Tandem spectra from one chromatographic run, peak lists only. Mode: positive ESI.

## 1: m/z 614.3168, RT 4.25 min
136.062 3
139.075 4
155.085 3
160.056 5
167.107 4
184.071 4
210.128 3
257.127 6
270.167 17
288.180 100
289.147 4
289.183 18
612.361 3
614.320 27

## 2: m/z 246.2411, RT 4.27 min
95.083 12
97.064 9
105.067 13
119.084 10
120.085 9
121.099 12
124.086 7
125.060 9
154.069 13
165.116 8
180.179 9
198.179 14
228.228 13
246.241 100

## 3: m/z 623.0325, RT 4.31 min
289.942 7
331.953 11
351.958 9
393.970 26
413.974 15
415.972 14
455.987 19
457.983 7
475.993 21
477.989 41
540.006 100
541.010 11
558.016 36
623.032 86

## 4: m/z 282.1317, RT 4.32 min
107.083 3
136.071 3
153.039 7
154.046 3
157.061 3
166.047 92
167.050 15
173.132 3
180.062 66
181.067 5
182.069 3
221.154 3
222.110 100
223.115 17

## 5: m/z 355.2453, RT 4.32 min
119.082 10
135.114 15
137.124 8
160.111 9
161.096 12
164.072 8
171.115 12
178.120 13
191.065 8
193.089 9
206.118 10
335.226 13
353.223 10
355.246 100

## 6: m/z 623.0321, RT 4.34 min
289.941 7
331.952 11
351.959 11
393.969 23
413.975 15
415.973 12
455.986 20
457.982 6
475.993 22
477.987 41
540.005 100
541.008 11
558.015 35
623.031 92

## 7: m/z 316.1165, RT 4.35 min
103.052 5
121.063 14
134.059 5
152.030 4
160.037 5
164.029 11
184.073 4
187.148 5
199.146 5
211.075 8
238.083 9
256.094 100
257.098 16
267.045 4

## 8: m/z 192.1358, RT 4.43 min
109.062 18
119.047 100
120.050 7
135.043 3
192.135 14

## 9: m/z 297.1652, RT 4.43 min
95.084 6
121.099 5
123.114 4
131.084 10
133.095 4
151.108 5
161.094 4
163.109 6
178.119 31
179.119 4
195.147 100
196.149 8
277.181 4
297.162 13

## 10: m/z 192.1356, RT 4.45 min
105.066 5
107.045 3
109.061 13
119.046 100
120.050 11
130.060 3
135.039 4
164.107 2
192.136 11

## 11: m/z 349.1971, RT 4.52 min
95.083 13
119.088 12
121.097 15
123.115 12
125.093 9
147.113 9
149.128 10
159.114 10
171.113 11
173.136 10
175.110 10
215.142 9
316.187 13
349.195 100

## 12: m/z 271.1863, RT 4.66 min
107.082 8
123.092 6
131.047 5
135.076 9
159.116 6
175.113 6
190.095 5
200.075 5
211.085 11
224.071 7
242.194 6
253.185 7
256.049 6
271.185 100

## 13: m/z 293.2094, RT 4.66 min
95.045 16
105.066 16
107.081 13
109.061 14
109.101 13
121.064 11
121.100 9
131.083 19
135.080 12
142.076 12
151.072 15
151.114 14
207.135 14
293.210 100

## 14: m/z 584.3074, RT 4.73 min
160.059 6
178.070 6
270.169 22
271.170 3
288.180 100
289.183 16
584.307 8

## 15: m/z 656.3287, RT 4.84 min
135.115 2
136.058 3
160.059 10
178.070 3
270.169 25
271.173 4
288.180 100
289.183 18
290.179 3
456.221 4
656.326 22

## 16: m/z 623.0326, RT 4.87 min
289.942 7
331.953 11
351.959 9
393.969 21
413.976 11
415.972 10
455.985 18
457.982 5
475.993 23
477.988 35
540.005 100
541.009 11
558.016 35
623.031 89

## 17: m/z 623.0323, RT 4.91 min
289.939 6
331.952 11
351.957 9
393.969 21
413.975 15
415.971 14
455.987 21
457.983 7
475.992 23
477.988 37
540.005 100
541.008 12
558.017 33
623.031 92

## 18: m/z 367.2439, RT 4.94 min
105.069 6
107.084 5
109.097 6
121.069 5
165.091 7
177.121 4
177.163 5
189.123 5
189.162 5
195.097 5
257.055 4
365.224 8
365.261 7
367.244 100

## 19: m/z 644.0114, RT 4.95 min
111.080 10
145.098 12
163.075 12
163.115 11
165.088 10
179.063 10
209.151 11
219.102 10
281.150 9
331.178 10
333.199 15
335.217 100
336.218 19
644.006 9

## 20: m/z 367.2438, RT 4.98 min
107.083 11
123.113 7
131.082 8
133.031 7
133.100 7
135.078 8
147.114 17
175.149 11
190.058 7
195.091 18
227.165 9
351.248 15
365.230 11
367.246 100

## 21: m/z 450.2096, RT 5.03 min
105.068 42
131.082 11
133.100 25
145.098 11
151.073 12
159.113 13
161.128 13
188.140 100
231.138 14
241.152 11
270.139 16
330.167 20
390.185 60
450.208 61

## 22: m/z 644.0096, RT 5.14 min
291.198 6
293.212 6
317.112 7
329.169 14
333.204 72
334.199 9
335.219 26
336.221 9
581.243 19
582.246 21
583.256 6
641.261 100
642.263 55
644.008 28

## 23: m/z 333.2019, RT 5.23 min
95.086 6
105.067 8
109.098 9
119.081 5
121.099 7
133.102 6
139.110 7
144.044 9
145.099 6
187.104 5
209.129 6
225.114 6
309.142 6
333.201 100

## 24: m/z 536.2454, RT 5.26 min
165.084 11
184.072 23
191.136 11
214.157 100
215.158 12
230.157 13
236.139 15
296.158 18
356.178 20
416.203 53
417.205 11
476.222 86
477.231 13
536.248 89

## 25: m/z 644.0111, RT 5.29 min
225.107 2
331.188 4
333.201 62
334.207 11
335.217 100
336.220 13

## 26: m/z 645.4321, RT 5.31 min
195.095 2
207.092 3
316.281 2
331.185 7
333.200 56
334.204 10
335.217 100
336.219 16
337.229 5

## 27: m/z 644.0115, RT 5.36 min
184.073 5
213.125 5
307.149 5
331.187 99
332.187 14
333.201 20
335.217 100
336.219 6
565.242 11
583.251 5
584.265 8
593.247 9
625.264 21
626.271 11

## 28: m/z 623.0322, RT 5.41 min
289.940 6
331.952 12
351.958 6
393.970 22
413.975 14
415.971 13
455.986 17
475.993 24
477.988 40
540.005 100
541.008 11
558.016 33
562.262 7
623.031 87

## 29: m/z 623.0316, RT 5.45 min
289.941 7
331.953 11
351.958 7
393.970 24
413.975 13
415.971 14
455.986 18
475.993 23
477.988 39
540.006 100
541.008 12
558.016 33
562.263 5
623.031 100

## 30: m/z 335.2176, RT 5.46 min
96.082 4
107.084 8
124.999 4
137.057 4
147.117 7
149.138 4
159.113 7
171.029 4
176.152 4
181.100 4
259.205 4
294.240 7
333.198 7
335.217 100

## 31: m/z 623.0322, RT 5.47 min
290.925 5
331.952 11
351.960 8
393.970 20
413.975 14
415.972 13
455.985 19
457.983 6
475.993 22
477.989 35
540.005 95
541.009 11
558.016 29
623.031 100

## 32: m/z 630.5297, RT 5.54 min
191.176 2
264.263 2
282.276 22
283.278 3
300.288 29
301.291 5
318.298 100
319.302 20
335.221 3
567.262 3
568.260 6
569.260 2
627.281 20
628.283 17

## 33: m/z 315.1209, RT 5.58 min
105.031 45
106.034 5
149.057 100
150.061 11

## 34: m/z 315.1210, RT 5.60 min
105.030 43
106.033 5
149.057 100
150.060 12

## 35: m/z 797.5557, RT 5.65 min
109.098 42
113.093 63
137.093 56
155.103 32
173.115 36
191.176 71
199.146 62
201.162 28
203.177 41
245.152 60
407.329 100
408.333 32
425.340 50
453.334 32

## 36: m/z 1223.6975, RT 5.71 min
113.094 43
137.092 46
155.103 58
173.115 100
191.176 99
199.145 36
295.099 45
309.204 32
327.214 48
389.318 69
407.328 88
425.340 87
435.323 73
453.335 93

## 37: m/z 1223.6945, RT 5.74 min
113.093 71
137.095 51
155.104 61
173.114 100
191.177 74
199.149 31
245.152 33
309.204 42
389.316 40
407.327 78
408.331 40
425.339 52
435.325 58
453.333 93

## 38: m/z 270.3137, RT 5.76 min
98.974 2
119.085 3
131.079 2
138.981 2
151.078 3
156.170 7
158.188 27
159.190 4
187.025 2
187.110 4
197.144 2
201.163 2
203.059 2
270.312 100

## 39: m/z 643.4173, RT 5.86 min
147.113 5
246.157 9
313.181 7
330.201 11
331.188 42
332.191 6
333.201 100
334.207 19
335.218 73
336.216 13
337.224 11
554.208 7
555.221 5
641.232 6

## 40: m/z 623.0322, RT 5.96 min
289.941 6
331.952 11
351.959 7
393.971 21
413.973 13
415.972 14
455.984 17
457.984 6
475.993 21
477.990 38
540.006 97
541.008 9
558.018 32
623.031 100

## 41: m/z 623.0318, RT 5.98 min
289.942 8
331.952 13
351.957 10
393.968 23
413.974 16
415.972 14
455.985 22
457.982 8
475.993 22
477.988 38
540.005 100
541.010 12
558.016 31
623.032 89

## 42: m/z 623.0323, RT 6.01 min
289.942 9
331.952 14
351.956 10
393.969 26
413.975 16
415.972 15
455.987 20
457.985 8
475.993 25
477.989 43
540.006 100
541.007 12
558.017 35
623.032 86

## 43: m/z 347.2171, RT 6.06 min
95.084 8
109.100 10
121.098 11
186.106 7
280.296 27
282.313 28
288.265 7
292.297 17
298.307 20
310.310 100
311.312 24
328.324 21
329.322 8
347.216 46

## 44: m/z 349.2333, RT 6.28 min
133.099 20
137.134 14
145.100 8
157.099 8
159.080 11
161.975 8
177.160 7
189.088 7
199.107 8
233.050 8
233.146 7
259.235 10
347.189 9
349.234 100

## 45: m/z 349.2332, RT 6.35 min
131.081 13
132.077 6
135.113 10
143.089 5
155.084 5
172.117 5
177.119 6
179.075 7
179.146 6
203.147 6
209.112 6
347.215 13
347.248 8
349.233 100

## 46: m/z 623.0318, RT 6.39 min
331.952 11
351.958 8
393.970 21
413.975 14
415.971 13
455.985 19
475.993 23
477.988 37
540.005 100
541.010 12
547.234 9
558.016 32
607.254 16
623.031 92

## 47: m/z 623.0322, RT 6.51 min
289.941 8
331.952 12
351.959 7
393.969 18
413.976 13
415.971 13
455.987 19
457.983 5
475.993 21
477.988 37
540.006 97
541.008 11
558.017 33
623.032 100

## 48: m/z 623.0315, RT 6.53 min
289.942 9
331.952 10
351.960 8
393.971 23
413.977 15
415.971 12
455.986 20
457.982 8
475.994 23
477.989 36
540.006 100
541.009 11
558.016 33
623.033 100

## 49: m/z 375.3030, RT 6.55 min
157.098 37
195.115 45
197.130 26
208.121 20
209.129 51
222.136 25
223.145 38
234.140 19
235.147 63
236.151 20
249.162 100
250.169 96
251.177 52
375.302 91

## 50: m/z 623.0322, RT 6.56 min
289.942 6
331.953 11
351.960 8
393.970 22
413.975 12
415.972 13
455.987 17
457.981 6
475.994 22
477.989 39
540.005 97
541.009 14
558.017 27
623.031 100

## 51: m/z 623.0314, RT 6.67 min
331.951 12
351.958 8
393.969 21
413.976 17
415.972 16
455.987 24
475.992 23
477.988 41
540.005 100
541.009 11
547.231 9
558.016 32
607.251 18
623.032 84

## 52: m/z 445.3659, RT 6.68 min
107.085 31
109.100 33
135.114 28
147.114 26
149.131 30
157.100 25
161.096 26
163.145 36
175.107 29
287.196 25
409.348 27
427.360 31
443.333 28
445.363 100

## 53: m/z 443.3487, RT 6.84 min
133.098 61
147.114 53
149.128 50
157.099 60
159.113 60
161.128 56
173.091 65
173.127 49
175.110 86
183.113 49
199.146 70
211.147 50
213.128 59
315.229 100

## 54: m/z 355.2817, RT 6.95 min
107.081 12
108.085 8
121.098 12
123.114 12
133.101 15
135.084 8
135.114 16
147.121 9
175.153 9
177.084 8
182.117 11
185.133 15
235.227 8
355.281 100

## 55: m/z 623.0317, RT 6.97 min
289.940 7
331.951 11
351.958 10
393.970 23
413.976 14
415.971 16
455.986 21
475.992 19
477.989 37
540.005 97
541.010 13
558.016 33
607.255 13
623.031 100

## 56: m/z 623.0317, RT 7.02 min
331.951 11
393.969 22
413.976 15
415.972 13
455.987 20
475.991 22
477.228 10
477.989 42
540.005 100
541.008 10
558.019 32
606.269 12
608.262 10
623.031 99

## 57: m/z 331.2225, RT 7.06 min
119.079 6
149.136 8
151.106 6
151.978 8
164.999 6
173.124 6
192.990 6
201.029 8
207.122 7
229.053 6
271.247 7
281.097 6
315.249 6
331.219 100

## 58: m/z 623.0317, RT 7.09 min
287.946 5
331.950 10
351.959 8
393.968 17
413.976 15
415.971 13
455.988 18
457.983 6
475.994 18
477.989 37
540.006 91
541.009 12
558.018 33
623.033 100

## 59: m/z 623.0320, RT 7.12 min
289.942 8
331.952 10
351.957 8
393.969 25
413.975 13
415.971 14
455.986 20
457.983 7
475.994 22
477.988 40
540.005 100
541.009 10
558.018 33
623.032 92

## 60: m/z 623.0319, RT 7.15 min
289.942 6
331.952 10
351.957 7
393.968 26
413.975 14
415.971 14
455.986 21
475.993 21
477.989 36
540.005 93
541.010 11
558.014 33
593.241 6
623.032 100

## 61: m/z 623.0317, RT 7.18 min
289.942 9
331.954 12
351.959 7
353.955 5
393.971 19
413.976 12
415.970 14
455.985 21
475.993 19
477.988 40
540.005 98
541.006 11
558.017 29
623.032 100

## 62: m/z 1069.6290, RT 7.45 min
531.237 2
591.262 8
592.260 3
607.256 11
608.248 3
609.270 100
610.272 37
611.270 7
623.249 3

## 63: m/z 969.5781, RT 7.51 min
147.114 4
229.191 3
313.270 9
465.329 3
471.348 6
479.336 3
508.403 3
509.352 5
510.335 3
514.389 3
713.336 10
714.341 4
967.559 6
969.574 100

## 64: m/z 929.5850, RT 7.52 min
173.041 25
229.138 36
269.174 30
275.203 12
313.270 100
314.278 26
349.240 12
411.358 16
413.216 26
467.383 14
471.343 30
507.400 67
508.404 19
607.254 20

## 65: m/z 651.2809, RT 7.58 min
460.229 3
461.234 2
506.230 2
533.256 5
534.260 1
537.245 1
591.256 14
592.270 4
593.275 32
594.279 10
595.279 2
635.278 2
649.418 2
651.280 100

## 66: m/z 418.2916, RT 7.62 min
105.065 12
121.101 13
135.083 9
147.114 12
159.116 12
163.112 9
175.145 9
185.129 9
186.137 9
197.131 15
304.152 11
306.166 19
416.280 11
418.295 100

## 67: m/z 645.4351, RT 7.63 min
119.080 17
133.099 11
165.052 11
191.102 31
195.096 26
221.113 100
222.118 19
263.123 61
264.126 15
291.158 13
333.201 33
335.214 35
643.443 11
645.431 19

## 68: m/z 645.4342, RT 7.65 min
147.114 12
161.127 12
165.049 24
191.100 30
221.112 100
221.152 12
263.125 28
317.205 11
333.203 37
334.211 19
335.217 15
349.192 11
643.407 11
645.438 16

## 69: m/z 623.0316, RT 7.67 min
289.941 5
331.952 9
351.957 6
393.969 16
413.975 11
415.971 10
455.985 15
475.991 16
477.989 36
478.988 5
540.004 89
541.009 11
558.015 29
623.031 100

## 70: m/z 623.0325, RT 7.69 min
184.071 13
289.940 7
331.953 11
393.969 22
413.976 15
415.972 14
455.986 20
457.984 7
475.994 24
477.988 39
540.006 100
541.009 10
558.015 32
623.031 92

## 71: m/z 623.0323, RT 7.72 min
289.944 7
290.924 6
331.954 10
351.959 6
393.971 21
413.975 16
415.971 14
455.986 23
475.994 21
477.988 40
540.005 97
541.010 10
558.017 34
623.033 100

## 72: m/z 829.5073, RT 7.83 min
519.295 42
520.296 23
591.315 21
701.423 32
702.431 24
703.405 36
741.452 19
742.455 19
743.436 64
744.445 24
783.465 100
784.466 31
811.491 32
829.507 61

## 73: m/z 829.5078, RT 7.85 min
184.072 41
313.270 30
335.258 16
519.293 32
703.402 100
704.406 51
705.413 20
743.433 67
744.444 41
783.461 66
784.468 26
811.487 17
827.531 24
829.504 58

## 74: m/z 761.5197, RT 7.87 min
125.093 5
127.036 4
171.098 5
189.109 31
190.114 3
271.205 3
297.132 8
315.143 12
411.360 80
412.364 25
413.366 4
429.371 100
430.374 29
431.376 5

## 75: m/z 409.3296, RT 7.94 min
151.072 46
159.115 40
161.129 48
171.116 47
173.093 83
177.088 65
191.103 100
197.130 68
199.145 43
223.145 41
247.146 40
249.159 42
267.171 52
363.302 47

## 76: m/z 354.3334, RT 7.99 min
99.062 6
118.074 6
123.114 13
135.083 12
163.110 12
268.297 43
269.307 10
282.310 35
294.314 48
296.324 6
312.323 55
313.330 21
352.219 8
354.334 100

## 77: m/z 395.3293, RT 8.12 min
157.099 49
159.114 29
169.099 38
185.130 37
197.130 47
199.146 46
209.131 29
211.146 100
213.161 53
223.146 28
225.162 37
251.177 63
253.193 43
293.225 29

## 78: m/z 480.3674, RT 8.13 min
95.084 3
109.099 5
112.072 3
123.042 3
140.068 94
141.052 2
141.070 3
149.058 2
168.063 100
169.065 11

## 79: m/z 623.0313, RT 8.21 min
289.942 7
331.952 14
351.958 9
393.970 22
413.977 17
415.972 14
455.989 22
457.985 7
475.993 23
477.989 41
540.006 100
541.011 12
558.017 34
623.033 99

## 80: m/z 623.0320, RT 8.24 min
289.944 7
331.952 11
351.958 8
393.969 17
413.977 14
415.971 15
455.987 19
457.978 6
475.993 22
477.989 40
540.006 100
541.010 12
558.016 31
623.032 93

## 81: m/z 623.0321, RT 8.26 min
289.944 6
331.951 10
351.958 13
393.969 22
413.974 16
415.971 17
455.986 17
457.981 7
475.992 23
477.989 44
540.005 97
541.008 14
558.016 34
623.030 100

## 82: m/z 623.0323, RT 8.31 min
289.940 6
331.952 12
351.957 10
353.955 6
393.969 23
413.975 15
415.972 14
455.986 19
475.992 24
477.988 44
540.006 99
541.005 10
558.015 37
623.031 100

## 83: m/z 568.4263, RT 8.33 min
119.083 57
133.098 51
145.098 100
147.114 38
157.098 60
159.114 60
171.114 65
173.130 50
175.146 51
183.114 37
185.130 46
197.130 60
209.130 43
211.145 50

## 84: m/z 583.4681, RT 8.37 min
132.099 29
162.125 20
181.119 23
208.127 14
209.114 15
236.125 100
238.106 50
239.106 13
254.137 33
285.182 13
426.334 14
457.365 66
458.369 64
558.014 15

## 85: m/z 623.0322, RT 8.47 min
331.953 11
393.969 22
413.978 11
415.970 15
455.986 21
475.993 22
477.989 37
540.006 91
541.007 12
558.017 34
561.287 19
562.287 10
621.308 25
623.032 100

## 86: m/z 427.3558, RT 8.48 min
107.083 4
133.099 5
135.113 4
147.114 5
149.131 4
157.099 5
159.114 9
175.109 10
253.193 6
271.203 7
391.334 5
409.344 22
410.348 6
427.353 100

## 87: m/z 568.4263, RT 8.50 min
119.083 47
133.098 54
145.098 100
157.098 45
159.113 56
171.114 41
173.130 42
183.114 38
185.130 43
187.145 39
191.140 30
197.132 47
209.130 46
211.145 32

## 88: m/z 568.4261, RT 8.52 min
119.083 51
131.083 36
133.098 61
145.099 100
157.099 70
159.114 56
171.114 57
173.130 49
175.145 36
183.115 45
185.128 50
197.130 65
209.130 55
211.146 57

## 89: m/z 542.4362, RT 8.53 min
123.042 13
128.070 11
140.067 50
141.050 13
141.071 9
158.079 100
173.129 10
176.089 34
217.156 28
237.107 17
421.343 12
524.431 33
525.432 10
542.438 43

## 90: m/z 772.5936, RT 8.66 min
184.071 51
263.234 11
264.266 17
275.236 14
280.263 36
292.262 100
293.263 26
300.286 27
310.271 34
334.162 25
392.351 13
574.515 17
590.519 11
592.523 30

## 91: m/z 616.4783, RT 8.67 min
118.083 36
135.116 11
167.062 15
169.097 8
185.077 9
193.049 15
195.065 13
213.073 100
214.074 15
270.140 8
411.361 17
412.366 9
540.016 9
616.482 18

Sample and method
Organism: Atta texana
Acquired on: maXis
This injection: extract: dichloromethane-methanol (2:1); method: C18 reversed phase LC, maXis Q-TOF, ESI positive; material: fungus garden; setting: fungus garden layer A
Dataset: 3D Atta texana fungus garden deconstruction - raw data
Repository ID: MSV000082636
